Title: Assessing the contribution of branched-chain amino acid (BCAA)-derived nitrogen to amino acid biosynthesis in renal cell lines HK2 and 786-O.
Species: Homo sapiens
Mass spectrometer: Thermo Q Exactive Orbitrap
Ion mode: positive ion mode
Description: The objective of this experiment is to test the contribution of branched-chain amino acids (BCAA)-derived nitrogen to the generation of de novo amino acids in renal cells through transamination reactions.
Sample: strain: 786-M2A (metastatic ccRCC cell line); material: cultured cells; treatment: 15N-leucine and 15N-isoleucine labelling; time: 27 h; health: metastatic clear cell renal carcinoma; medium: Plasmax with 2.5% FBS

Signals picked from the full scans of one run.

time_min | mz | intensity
0.20 | 83.060 | 2.0e6
1.13 | 111.066 | 1.3e6
1.15 | 144.982 | 9.2e6
1.15 | 146.980 | 4.1e6
1.32 | 234.076 | 5.4e6
1.37 | 492.322 | 2.0e6
1.41 | 674.460 | 2.9e6
1.41 | 680.478 | 2.3e6
1.41 | 724.524 | 2.0e6
1.41 | 748.523 | 1.9e6
1.41 | 663.451 | 1.6e6
1.41 | 536.164 | 1.3e6
1.43 | 190.049 | 3.3e6
1.43 | 554.174 | 1.4e6
1.45 | 391.283 | 1.3e8
1.45 | 149.023 | 1.5e7
1.45 | 744.550 | 7.3e6
1.45 | 413.265 | 3.7e6
1.45 | 279.158 | 3.5e6
1.45 | 494.346 | 2.2e6
1.45 | 716.556 | 2.1e6
1.45 | 389.111 | 1.5e6
1.45 | 653.425 | 1.3e6
1.45 | 480.156 | 1.3e6
1.47 | 732.551 | 7.5e7
1.47 | 730.535 | 2.0e7
1.47 | 746.566 | 1.3e7
1.47 | 704.520 | 7.5e6
1.47 | 706.536 | 6.5e6
1.47 | 746.602 | 4.0e6
1.47 | 718.571 | 3.8e6
1.47 | 718.535 | 3.7e6
1.47 | 744.587 | 3.7e6
1.47 | 81.393 | 1.8e6
1.47 | 81.393 | 1.6e6
1.47 | 720.549 | 1.4e6
1.49 | 728.519 | 2.3e6
1.49 | 350.289 | 1.9e6
1.49 | 81.394 | 1.8e6
1.49 | 359.163 | 1.5e6
1.49 | 394.315 | 1.4e6
1.49 | 438.341 | 1.4e6
1.49 | 678.504 | 1.3e6
1.52 | 703.572 | 1.2e7
1.52 | 701.556 | 2.0e6
1.54 | 414.284 | 3.8e7
1.54 | 397.257 | 1.1e7
1.54 | 285.132 | 5.2e6
1.54 | 267.122 | 3.8e6
1.54 | 675.541 | 2.0e6
1.54 | 323.184 | 1.6e6
1.54 | 429.248 | 1.5e6
1.56 | 341.195 | 1.3e7
1.56 | 419.239 | 7.1e6
1.56 | 345.184 | 1.9e6
1.56 | 606.368 | 1.9e6
1.56 | 650.393 | 1.6e6
1.56 | 628.381 | 1.6e6
1.56 | 395.241 | 1.3e6
1.56 | 329.152 | 1.3e6
1.56 | 672.406 | 1.3e6
1.58 | 315.173 | 3.4e6
1.58 | 183.078 | 2.7e6
1.58 | 562.342 | 1.8e6
1.58 | 584.354 | 1.8e6
1.58 | 311.178 | 1.6e6
1.58 | 692.404 | 1.6e6
1.58 | 163.075 | 1.4e6
1.58 | 540.328 | 1.4e6
1.58 | 518.316 | 1.3e6
1.60 | 648.378 | 2.4e6
1.60 | 358.221 | 2.0e6
1.60 | 328.195 | 1.3e6
1.60 | 508.375 | 1.2e6
1.63 | 560.326 | 3.3e6
1.63 | 434.338 | 3.0e6
1.63 | 522.354 | 2.9e6
1.63 | 604.352 | 2.7e6
1.63 | 524.370 | 2.0e6
1.63 | 294.154 | 1.8e6
1.63 | 466.328 | 1.7e6
1.63 | 480.343 | 1.5e6
1.63 | 277.127 | 1.3e6
1.63 | 520.331 | 1.3e6
1.65 | 496.338 | 3.2e6
1.65 | 516.300 | 3.1e6
1.65 | 432.279 | 2.2e6
1.65 | 476.305 | 1.6e6
1.65 | 284.169 | 1.2e6
1.67 | 190.089 | 5.3e6
1.67 | 388.253 | 3.3e6
1.67 | 472.274 | 2.9e6
1.69 | 428.248 | 2.6e6
1.69 | 83.060 | 2.1e6
1.69 | 193.143 | 1.4e6
1.71 | 300.201 | 7.5e6
1.71 | 344.227 | 5.2e6
1.71 | 343.294 | 4.1e6
1.71 | 283.174 | 2.9e6
1.71 | 384.222 | 2.4e6
1.73 | 176.073 | 2.2e7
1.73 | 239.148 | 7.5e6
1.73 | 239.138 | 5.9e6
1.73 | 233.095 | 4.3e6
1.73 | 314.180 | 3.4e6
1.73 | 256.175 | 2.9e6
1.73 | 270.154 | 2.8e6
1.73 | 358.206 | 2.3e6
1.73 | 253.127 | 2.1e6
1.73 | 402.232 | 1.6e6
1.73 | 340.196 | 1.2e6
1.75 | 162.058 | 2.2e7
1.75 | 219.079 | 5.7e6
1.75 | 195.122 | 4.1e6
1.75 | 213.073 | 2.3e6
1.75 | 209.101 | 1.6e6
1.75 | 191.091 | 1.4e6
1.75 | 261.120 | 1.4e6
1.78 | 185.096 | 4.3e7
1.78 | 110.065 | 2.7e7
1.78 | 123.096 | 7.6e6
1.78 | 184.090 | 1.5e6
1.78 | 207.078 | 1.4e6
1.78 | 205.064 | 1.3e6
1.78 | 139.017 | 1.2e6
1.80 | 146.165 | 2.7e6
1.80 | 148.042 | 2.5e6
1.82 | 171.112 | 1.4e7
1.82 | 246.169 | 1.1e7
1.82 | 104.070 | 9.9e6
1.82 | 190.107 | 9.1e6
1.82 | 369.350 | 6.4e6
1.82 | 101.071 | 2.3e6
1.82 | 216.066 | 1.9e6
1.82 | 250.050 | 1.3e6
1.84 | 242.099 | 1.3e7
1.86 | 220.117 | 5.9e7
1.88 | 172.116 | 1.2e6
1.90 | 212.094 | 4.3e7
1.90 | 234.076 | 1.1e7
1.90 | 194.084 | 8.0e6
1.90 | 146.165 | 3.0e6
1.90 | 100.112 | 1.9e6
1.92 | 232.154 | 1.9e7
1.92 | 111.066 | 1.9e6
1.95 | 141.113 | 2.0e6
2.03 | 114.091 | 6.2e6
2.05 | 300.289 | 1.4e6
2.13 | 326.377 | 1.4e6
2.36 | 128.953 | 1.5e6
2.51 | 235.912 | 1.5e6
2.53 | 233.914 | 1.8e6
2.60 | 83.060 | 2.2e6
2.60 | 233.095 | 1.4e6
2.62 | 162.058 | 1.8e7
2.62 | 239.138 | 1.2e7
2.62 | 148.042 | 7.3e6
2.62 | 219.079 | 6.5e6
2.62 | 261.120 | 6.4e6
2.62 | 124.087 | 5.0e6
2.62 | 355.062 | 2.9e6
2.62 | 229.060 | 2.8e6
2.62 | 413.149 | 2.3e6
2.62 | 314.180 | 1.8e6
2.62 | 270.154 | 1.7e6
2.62 | 230.151 | 1.7e6
2.62 | 229.154 | 1.3e6
2.64 | 185.096 | 6.5e7
2.64 | 110.065 | 4.0e7
2.64 | 326.377 | 2.0e7
2.64 | 123.096 | 1.1e7
2.64 | 123.055 | 6.3e6
2.64 | 298.096 | 5.5e6
2.64 | 205.064 | 4.0e6
2.64 | 101.071 | 3.5e6
2.64 | 184.090 | 2.5e6
2.64 | 209.101 | 2.4e6
2.64 | 207.078 | 1.8e6
2.64 | 158.154 | 1.7e6
2.64 | 109.058 | 1.7e6
2.64 | 253.127 | 1.4e6
2.64 | 299.093 | 1.3e6
2.66 | 118.086 | 7.8e6
2.66 | 332.330 | 6.5e6
2.66 | 342.372 | 2.0e6
2.66 | 284.294 | 1.4e6
2.66 | 271.074 | 1.3e6
2.68 | 246.169 | 3.3e7
2.70 | 234.076 | 2.7e6
2.74 | 101.071 | 1.5e6
2.74 | 244.153 | 1.2e6
2.85 | 304.299 | 1.5e7
2.89 | 220.117 | 1.2e8
2.89 | 232.153 | 7.5e7
2.89 | 242.099 | 2.5e7
2.89 | 202.107 | 2.2e6
2.93 | 101.071 | 1.5e6
2.96 | 111.066 | 1.7e6
2.96 | 100.112 | 1.3e6
3.11 | 104.070 | 4.5e6
3.11 | 101.071 | 1.5e6
3.13 | 268.103 | 2.8e6
3.20 | 83.060 | 2.2e6
3.20 | 128.953 | 1.4e6
3.28 | 114.091 | 2.8e6
3.30 | 101.071 | 1.4e6
3.32 | 136.048 | 2.8e6
3.32 | 136.061 | 1.8e6
3.37 | 115.069 | 5.6e6
3.41 | 218.138 | 4.8e7
3.43 | 114.066 | 1.7e8
3.43 | 227.124 | 1.2e7
3.43 | 249.106 | 1.5e6
3.45 | 115.063 | 1.8e6
3.47 | 136.048 | 7.0e6
3.47 | 83.060 | 2.5e6
3.47 | 114.062 | 1.3e6
3.51 | 241.154 | 1.6e6
3.51 | 141.113 | 1.2e6
3.54 | 210.133 | 6.3e6
3.58 | 189.073 | 3.1e6
3.60 | 101.071 | 1.8e6
3.64 | 166.086 | 5.2e7
3.64 | 120.080 | 2.1e7
3.67 | 103.054 | 1.3e6
3.69 | 194.084 | 3.8e6
3.77 | 130.050 | 1.2e6
3.84 | 101.071 | 1.6e6
3.86 | 130.050 | 1.4e6
4.07 | 101.071 | 1.8e6
4.10 | 114.091 | 2.8e6
4.14 | 86.096 | 1.5e6
4.18 | 87.093 | 4.4e6
4.18 | 119.089 | 1.6e6
4.20 | 133.099 | 4.3e7
4.20 | 101.071 | 1.8e6
4.22 | 111.066 | 1.4e6
4.26 | 204.122 | 1.6e8
4.26 | 162.076 | 8.9e6
4.26 | 83.060 | 2.5e6
4.26 | 163.073 | 2.1e6
4.26 | 141.113 | 1.3e6
4.35 | 111.066 | 1.6e6
4.37 | 118.081 | 1.3e6
4.41 | 118.099 | 1.2e6
4.46 | 118.086 | 2.7e8
4.46 | 119.089 | 1.5e7
4.46 | 87.093 | 3.1e6
4.46 | 83.060 | 2.0e6
4.48 | 86.096 | 2.8e6
4.52 | 83.060 | 2.3e6
4.54 | 132.102 | 2.2e7
4.56 | 87.093 | 4.1e6
4.56 | 101.071 | 1.6e6
4.56 | 84.044 | 1.4e6
4.58 | 86.096 | 2.8e6
4.67 | 248.148 | 4.5e6
4.67 | 83.060 | 2.2e6
4.75 | 133.031 | 2.9e6
4.78 | 150.058 | 1.2e7
4.80 | 114.091 | 2.9e6
4.80 | 111.066 | 1.7e6
4.80 | 101.071 | 1.6e6
5.08 | 83.060 | 2.0e6
5.10 | 205.097 | 4.2e7
5.10 | 188.070 | 2.8e7
5.12 | 104.070 | 6.1e6
5.12 | 234.076 | 4.7e6
5.12 | 159.091 | 2.0e6
5.21 | 83.060 | 1.9e6
5.38 | 142.159 | 1.7e7
5.38 | 83.060 | 2.0e6
5.38 | 101.071 | 1.7e6
5.42 | 146.980 | 3.7e6
5.42 | 141.113 | 1.2e6
5.51 | 84.044 | 1.2e6
5.55 | 83.060 | 1.9e6
5.63 | 128.143 | 1.6e6
5.70 | 80.131 | 7.3e6
5.74 | 166.107 | 1.2e6
5.81 | 118.086 | 3.4e7
5.81 | 119.089 | 2.1e6
5.81 | 119.083 | 2.0e6
5.81 | 125.130 | 2.0e6
5.87 | 167.163 | 1.6e6
5.89 | 126.136 | 8.3e7
5.89 | 80.131 | 9.7e6
5.89 | 194.084 | 8.1e6
5.89 | 190.107 | 3.1e6
5.89 | 114.091 | 2.7e6
5.89 | 125.130 | 2.0e6
5.89 | 364.267 | 1.6e6
5.91 | 212.094 | 3.9e7
5.91 | 111.066 | 1.5e6
5.97 | 170.092 | 5.7e6
5.97 | 124.087 | 2.5e6
5.97 | 130.159 | 2.2e6
5.99 | 117.074 | 6.1e6
6.08 | 116.070 | 3.3e8
6.10 | 83.060 | 2.6e6
6.12 | 116.067 | 4.2e6
6.12 | 101.071 | 1.8e6
6.14 | 117.073 | 3.0e7
6.14 | 124.087 | 2.5e6
6.16 | 116.082 | 2.3e6
6.18 | 83.060 | 2.6e6
6.20 | 116.070 | 6.1e8
6.20 | 135.101 | 1.2e6
6.24 | 116.066 | 4.9e6
6.26 | 354.201 | 1.4e6
6.29 | 327.157 | 5.6e6
6.29 | 118.070 | 3.8e6
6.29 | 116.060 | 1.4e6
6.31 | 116.104 | 2.0e6
6.31 | 231.133 | 1.8e6
6.33 | 194.047 | 1.4e6
6.35 | 116.070 | 7.1e8
6.35 | 117.067 | 7.1e7
6.35 | 117.073 | 4.1e7
6.35 | 157.097 | 3.8e6
6.35 | 138.052 | 1.6e6
6.39 | 160.034 | 1.3e6
6.41 | 116.066 | 5.1e6
6.41 | 116.074 | 5.0e6
6.41 | 116.083 | 2.8e6
6.41 | 116.077 | 1.7e6
6.41 | 84.044 | 1.5e6
6.43 | 116.058 | 3.8e6
6.43 | 116.037 | 1.5e6
6.43 | 116.078 | 1.4e6
6.45 | 83.060 | 2.7e6
6.45 | 116.085 | 2.1e6
6.45 | 163.132 | 1.6e6
6.45 | 116.061 | 1.2e6
6.50 | 117.073 | 3.5e7
6.77 | 117.074 | 1.6e6
6.79 | 83.060 | 1.9e6
6.92 | 136.075 | 1.3e6
6.96 | 162.112 | 3.5e8
6.96 | 338.049 | 3.3e6
6.96 | 100.112 | 1.3e6
6.98 | 340.046 | 2.5e6
7.00 | 499.055 | 3.7e6
7.00 | 503.049 | 1.3e6
7.00 | 552.059 | 1.3e6
7.00 | 342.043 | 1.2e6
7.02 | 713.064 | 2.0e7
7.02 | 711.067 | 1.6e7
7.02 | 717.058 | 9.0e6
7.02 | 709.070 | 8.6e6
7.02 | 444.055 | 3.1e6
7.02 | 707.073 | 2.2e6
7.02 | 448.049 | 2.1e6
7.02 | 336.052 | 1.7e6
7.02 | 721.052 | 1.3e6
7.02 | 393.049 | 1.2e6
7.05 | 497.058 | 2.7e6
7.05 | 501.052 | 2.5e6
7.07 | 391.052 | 1.2e6
7.11 | 162.112 | 8.0e8
7.13 | 102.091 | 1.8e6
7.17 | 182.081 | 3.6e7
7.17 | 136.075 | 6.9e6
7.17 | 165.054 | 6.4e6
7.17 | 83.060 | 2.4e6
7.17 | 162.056 | 2.2e6
7.17 | 123.044 | 2.0e6
7.17 | 162.170 | 1.9e6
7.17 | 122.081 | 1.8e6
7.17 | 162.097 | 1.3e6
7.19 | 239.138 | 5.1e6
7.19 | 163.109 | 3.8e6
7.19 | 170.092 | 2.0e6
7.21 | 162.112 | 1.1e9
7.21 | 116.070 | 2.7e7
7.24 | 102.091 | 2.0e6
7.26 | 162.106 | 8.9e6
7.26 | 162.132 | 4.4e6
7.26 | 162.092 | 2.8e6
7.26 | 101.071 | 1.4e6
7.28 | 162.129 | 1.2e6
7.30 | 164.116 | 6.0e6
7.30 | 162.122 | 3.2e6
7.30 | 162.135 | 3.1e6
7.30 | 162.167 | 2.3e6
7.30 | 162.057 | 2.0e6
7.30 | 162.087 | 1.5e6
7.37 | 162.119 | 6.4e6
7.37 | 124.087 | 2.2e6
7.37 | 162.169 | 1.6e6
7.39 | 116.070 | 2.0e7
7.41 | 146.117 | 1.5e6
7.43 | 162.124 | 1.7e6
7.54 | 124.087 | 2.0e6
7.56 | 83.060 | 2.3e6
7.56 | 117.067 | 1.7e6
7.56 | 111.066 | 1.4e6
7.58 | 146.980 | 1.4e6
7.70 | 101.071 | 1.8e6
7.70 | 84.044 | 1.3e6
